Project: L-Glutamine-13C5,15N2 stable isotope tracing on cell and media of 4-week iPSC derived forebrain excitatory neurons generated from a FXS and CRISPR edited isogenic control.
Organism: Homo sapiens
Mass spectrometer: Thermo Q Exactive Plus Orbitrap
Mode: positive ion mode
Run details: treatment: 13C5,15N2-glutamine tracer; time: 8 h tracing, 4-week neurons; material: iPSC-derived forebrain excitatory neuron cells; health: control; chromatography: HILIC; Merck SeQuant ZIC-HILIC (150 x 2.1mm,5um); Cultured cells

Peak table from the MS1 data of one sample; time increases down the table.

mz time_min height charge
144.077 6.33 5.4e4 -
215.094 6.33 4.9e4 -
130.087 6.36 7.6e5 -
80.050 6.36 4.4e5 -
202.069 6.36 1.5e5 -
204.064 6.36 1.1e5 -
237.196 6.36 8.1e4 -
267.120 6.36 7.8e4 -
174.113 6.36 5.3e4 -
248.113 6.36 4.6e4 -
96.081 6.38 6.5e5 -
298.161 6.38 4.4e5 1
79.042 6.38 1.9e5 -
376.060 6.38 1.8e5 -
356.218 6.38 1.6e5 -
356.185 6.38 1.4e5 -
193.095 6.38 1.2e5 -
280.169 6.38 1.2e5 -
140.038 6.38 1.2e5 -
500.297 6.38 9.4e4 -
212.106 6.38 9.3e4 -
286.090 6.38 9.0e4 -
204.087 6.38 8.3e4 -
203.139 6.38 7.5e4 -
330.130 6.38 7.2e4 -
133.080 6.38 7.2e4 -
351.143 6.38 7.2e4 -
488.394 6.38 6.9e4 -
286.310 6.38 6.1e4 -
383.218 6.38 6.0e4 -
234.185 6.38 5.3e4 -
168.069 6.38 5.2e4 -
76.095 6.40 6.2e5 -
339.195 6.40 5.1e5 -
73.078 6.40 4.8e5 -
300.106 6.40 3.2e5 -
320.143 6.40 2.6e5 1
178.108 6.40 8.4e4 -
284.114 6.40 8.4e4 -
313.067 6.40 6.8e4 -
422.131 6.40 5.8e4 -
112.100 6.40 5.3e4 -
70.066 6.43 4.9e5 -
374.214 6.43 2.8e5 1
314.139 6.43 2.5e5 -
301.111 6.43 2.4e5 -
144.102 6.43 2.3e5 -
91.030 6.43 2.0e5 -
202.043 6.43 1.8e5 -
418.177 6.43 1.7e5 -
105.045 6.43 1.5e5 -
396.195 6.43 1.4e5 -
196.064 6.43 1.4e5 -
192.087 6.43 8.0e4 -
373.138 6.43 7.8e4 -
260.113 6.45 7.1e5 1
245.057 6.45 1.6e5 -
118.074 6.45 1.6e5 -
336.120 6.45 1.1e5 -
244.079 6.45 1.0e5 -
341.103 6.45 9.8e4 -
203.077 6.45 9.6e4 -
132.056 6.45 9.6e4 -
300.158 6.45 7.8e4 -
261.031 6.45 7.7e4 -
118.106 6.45 7.5e4 -
215.158 6.45 5.3e4 -
223.119 6.48 5.8e5 -
118.099 6.48 1.8e5 -
119.093 6.48 1.3e5 -
238.086 6.48 1.3e5 -
156.991 6.48 7.2e4 -
132.066 6.48 6.1e4 -
186.149 6.48 5.6e4 -
597.112 6.50 2.5e5 1
388.342 6.50 1.2e5 -
263.135 6.50 9.8e4 -
308.134 6.50 9.6e4 -
101.116 6.50 9.2e4 -
119.086 6.50 8.4e4 -
119.086 6.50 7.5e4 -
206.129 6.50 6.2e4 -
194.102 6.52 5.6e5 -
113.035 6.52 1.5e5 -
371.148 6.52 1.3e5 -
515.237 6.52 8.4e4 -
191.093 6.52 7.6e4 -
128.954 6.55 1.9e5 -
135.092 6.55 1.3e5 -
154.123 6.55 9.2e4 -
153.077 6.55 8.7e4 -
268.104 6.55 8.3e4 -
108.069 6.55 7.6e4 -
161.096 6.55 6.5e4 -
245.101 6.55 5.2e4 -
337.179 6.57 5.4e5 -
213.160 6.57 8.8e4 -
95.025 6.57 8.4e4 -
619.093 6.57 7.4e4 -
531.270 6.59 3.9e5 1
116.061 6.59 3.6e5 -
514.280 6.59 3.3e5 1
160.035 6.59 3.2e5 -
315.152 6.59 2.6e5 -
116.030 6.59 2.6e5 -
137.082 6.59 2.4e5 -
397.144 6.59 1.7e5 -
71.062 6.59 1.1e5 -
73.292 6.59 9.2e4 -
170.081 6.59 7.9e4 -
120.084 6.62 3.5e5 -
166.098 6.62 1.7e5 -
337.114 6.62 7.5e4 -
328.296 6.62 7.2e4 -
453.343 6.62 5.8e4 -
73.077 6.64 7.6e5 -
122.085 6.64 6.7e5 -
107.061 6.64 4.2e5 -
131.061 6.64 2.0e5 -
71.063 6.64 2.0e5 -
188.092 6.64 1.1e5 -
319.167 6.64 1.1e5 -
344.155 6.64 1.0e5 -
165.102 6.64 9.9e4 -
115.051 6.64 8.9e4 -
171.153 6.64 8.7e4 -
368.425 6.64 8.4e4 -
279.093 6.64 7.6e4 -
165.113 6.64 7.4e4 -
346.139 6.67 4.3e5 -
354.169 6.67 3.7e5 -
104.107 6.67 3.6e5 -
158.097 6.67 3.3e5 -
182.072 6.67 2.7e5 -
120.078 6.67 2.1e5 -
163.098 6.67 1.6e5 -
154.134 6.67 1.3e5 -
137.107 6.67 1.3e5 -
186.124 6.67 1.1e5 -
146.154 6.67 8.6e4 -
120.056 6.67 8.5e4 -
116.065 6.69 7.0e5 -
125.108 6.69 3.4e5 -
116.058 6.69 2.4e5 -
327.158 6.69 1.9e5 -
239.149 6.69 1.6e5 -
123.092 6.69 1.4e5 -
384.087 6.69 1.1e5 -
138.055 6.69 9.8e4 -
102.067 6.69 9.7e4 -
591.154 6.69 9.6e4 -
472.176 6.69 7.8e4 -
338.182 6.69 7.2e4 -
548.067 6.69 7.2e4 -
400.244 6.69 7.1e4 -
186.149 6.69 6.2e4 -
163.112 6.69 5.5e4 -
327.127 6.71 6.8e5 1
206.081 6.71 1.9e5 -
163.075 6.71 1.6e5 -
278.248 6.71 1.1e5 -
263.084 6.71 8.5e4 -
156.150 6.71 8.3e4 -
132.066 6.71 8.2e4 -
398.232 6.71 5.7e4 -
116.068 6.74 6.1e5 -
121.065 6.74 5.3e5 -
370.164 6.74 4.0e5 1
260.072 6.74 3.6e5 -
164.071 6.74 3.5e5 -
183.078 6.74 3.2e5 -
204.063 6.74 3.0e5 -
139.087 6.74 2.5e5 -
208.097 6.74 1.9e5 -
103.055 6.74 1.9e5 -
455.186 6.74 1.9e5 -
437.133 6.74 1.3e5 -
262.069 6.74 1.3e5 -
170.093 6.74 1.3e5 -
144.081 6.74 1.2e5 -
206.139 6.74 1.2e5 -
126.103 6.74 1.1e5 -
101.116 6.74 1.1e5 -
302.114 6.74 1.0e5 -
420.180 6.74 1.0e5 -
275.104 6.74 9.8e4 -
108.081 6.74 8.7e4 -
302.081 6.74 7.0e4 -
174.113 6.74 5.2e4 -
113.071 6.76 6.2e5 -
223.108 6.76 4.6e5 -
132.081 6.76 3.0e5 -
142.096 6.76 2.3e5 -
160.076 6.76 2.2e5 -
137.060 6.76 2.0e5 -
107.049 6.76 1.7e5 -
109.065 6.76 1.1e5 -
500.188 6.76 1.1e5 -
316.137 6.76 1.1e5 -
237.196 6.76 9.6e4 -
567.201 6.76 8.8e4 -
198.076 6.76 8.8e4 -
261.121 6.76 7.7e4 -
178.098 6.76 7.6e4 -
177.102 6.76 6.8e4 -
175.123 6.76 5.1e4 -
122.081 6.78 5.5e5 -
171.075 6.78 1.7e5 -
445.165 6.78 1.6e5 -
403.190 6.78 1.6e5 -
566.199 6.78 1.4e5 -
407.106 6.78 1.0e5 -
199.108 6.78 8.7e4 -
193.095 6.78 8.3e4 -
588.180 6.78 7.8e4 -
295.054 6.78 7.0e4 -
150.091 6.78 4.8e4 -
436.175 6.81 7.0e5 1
429.101 6.81 2.6e5 -
318.109 6.81 2.6e5 -
426.151 6.81 1.1e5 -
106.053 6.81 1.0e5 -
106.066 6.81 9.2e4 -
488.171 6.81 8.5e4 -
267.072 6.81 8.2e4 -
119.069 6.81 7.5e4 -
143.118 6.81 7.1e4 -
300.159 6.83 5.2e5 -
236.073 6.83 2.5e5 -
299.065 6.83 2.5e5 -
179.064 6.83 2.1e5 -
222.043 6.83 1.7e5 -
286.104 6.83 1.5e5 -
242.019 6.83 1.4e5 -
124.041 6.83 1.2e5 -
193.109 6.83 7.6e4 -
165.102 6.83 7.0e4 -
130.106 6.83 5.6e4 -
330.060 6.86 7.7e4 -
139.098 6.86 6.9e4 -
620.210 6.88 2.0e5 -
248.027 6.88 1.6e5 -
125.038 6.88 1.5e5 -
252.164 6.88 9.6e4 -
133.076 6.88 6.9e4 -
255.134 6.88 6.1e4 -
89.108 6.90 2.4e5 -
376.175 6.90 1.8e5 -
187.144 6.90 1.5e5 -
166.065 6.90 1.1e5 -
147.055 6.90 9.5e4 -
154.123 6.90 7.0e4 -
116.090 6.90 6.3e4 -
181.108 6.90 6.1e4 -
577.205 6.93 4.9e5 1
118.123 6.93 1.1e5 -
87.056 6.93 1.1e5 -
155.154 6.93 1.0e5 -
188.093 6.93 8.4e4 -
83.050 6.93 5.7e4 -
150.066 6.93 5.6e4 -
166.046 6.93 4.3e4 -
113.071 6.95 5.9e5 -
224.092 6.95 4.8e5 -
148.097 6.95 3.5e5 -
731.226 6.95 2.3e5 1
246.074 6.95 2.0e5 -
604.214 6.95 1.9e5 -
587.224 6.95 1.7e5 -
404.072 6.95 1.5e5 -
753.205 6.95 1.1e5 -
599.186 6.95 1.0e5 -
308.113 6.95 9.9e4 -
198.113 6.95 8.8e4 -
370.130 6.95 7.7e4 -
448.108 6.95 7.4e4 -
195.113 6.95 7.2e4 -
280.169 6.95 6.0e4 -
417.377 6.95 5.6e4 -
70.066 6.98 5.3e5 -
144.982 6.98 4.3e5 -
244.064 6.98 2.5e5 -
101.108 6.98 2.3e5 -
709.243 6.98 1.9e5 -
109.102 6.98 1.3e5 -
200.059 6.98 8.2e4 -
181.097 6.98 7.8e4 -
470.089 6.98 7.2e4 -
86.033 6.98 5.9e4 -
162.103 7.00 4.4e5 -
162.127 7.00 3.4e5 -
360.180 7.00 3.0e5 -
192.087 7.00 2.9e5 -
210.197 7.00 2.7e5 -
343.190 7.00 2.7e5 -
333.169 7.00 2.1e5 -
146.980 7.00 1.9e5 -
124.041 7.00 1.9e5 -
162.096 7.00 1.9e5 -
162.046 7.00 1.8e5 -
151.097 7.00 1.4e5 -
178.086 7.00 1.2e5 -
97.992 7.00 1.2e5 -
115.095 7.00 1.1e5 -
165.068 7.00 7.3e4 -
154.990 7.00 7.0e4 -
185.165 7.00 5.4e4 -
328.139 7.00 5.3e4 -
278.101 7.02 4.5e5 -
389.101 7.02 1.5e5 -
146.165 7.02 1.4e5 -
410.079 7.02 1.2e5 -
186.076 7.02 9.3e4 -
156.991 7.02 7.2e4 -
87.045 7.02 5.9e4 -
163.110 7.05 7.2e5 -
102.092 7.05 5.6e5 -
148.043 7.05 5.1e5 -
139.018 7.05 4.1e5 -
102.128 7.05 4.0e5 -
103.039 7.05 2.5e5 -
416.373 7.05 1.9e5 -
173.092 7.05 9.2e4 -
138.091 7.05 8.0e4 -
159.100 7.05 7.1e4 -
663.453 7.05 6.4e4 -
111.044 7.05 5.6e4 -
133.080 7.05 5.1e4 -
200.184 7.07 1.7e5 -
183.161 7.07 1.1e5 -
124.112 7.07 9.4e4 -
172.169 7.07 8.5e4 -
72.082 7.07 7.0e4 -
168.102 7.07 6.9e4 -
368.425 7.07 6.8e4 -
228.196 7.07 6.7e4 -
122.060 7.07 6.1e4 -
178.108 7.07 5.9e4 -
182.118 7.07 5.4e4 -
128.954 7.10 5.1e5 -
162.099 7.10 3.6e5 -
146.118 7.10 1.6e5 -
246.095 7.10 8.8e4 -
150.058 7.10 7.3e4 -
180.045 7.10 6.7e4 -
141.051 7.10 6.3e4 -
170.097 7.10 6.2e4 -
200.165 7.10 6.0e4 -
207.107 7.12 1.3e5 -
144.928 7.12 1.2e5 -
124.042 7.12 1.1e5 -
188.092 7.12 1.0e5 -
340.259 7.12 7.7e4 -
122.007 7.12 7.3e4 -
165.051 7.12 6.9e4 -
142.061 7.12 5.7e4 -
259.190 7.12 5.3e4 -
228.171 7.12 4.8e4 -
114.128 7.14 9.4e4 -
229.049 7.14 8.4e4 -
421.105 7.14 7.6e4 -
708.510 7.14 7.5e4 -
404.152 7.14 5.7e4 -
210.017 7.17 7.6e5 1
204.009 7.17 4.5e5 -
74.024 7.17 3.8e5 -
101.108 7.17 2.4e5 -
75.027 7.17 2.0e5 -
225.991 7.17 1.4e5 -
268.177 7.17 8.3e4 -
397.045 7.17 7.0e4 -
284.331 7.17 5.7e4 -
198.088 7.17 5.2e4 -
179.118 7.17 4.6e4 -
181.008 7.19 4.1e5 -
102.055 7.19 3.3e5 -
152.071 7.19 2.4e5 -
298.103 7.19 1.9e5 -
277.199 7.19 1.5e5 -
167.052 7.19 1.1e5 -
83.086 7.19 7.5e4 -
252.048 7.19 7.5e4 -
139.098 7.19 5.8e4 -
340.100 7.22 2.1e5 -
175.108 7.22 1.7e5 -
339.264 7.22 1.1e5 -
203.139 7.22 7.8e4 -
150.128 7.22 7.5e4 -
177.114 7.22 5.5e4 -
170.129 7.22 5.4e4 -
299.065 7.24 3.9e5 -
286.130 7.24 3.1e5 -
194.085 7.24 2.6e5 -
284.197 7.24 2.5e5 -
428.275 7.24 2.0e5 -
301.093 7.24 8.3e4 -
193.144 7.24 7.9e4 -
130.123 7.24 7.8e4 -
246.134 7.24 7.3e4 -
89.055 7.24 6.9e4 -
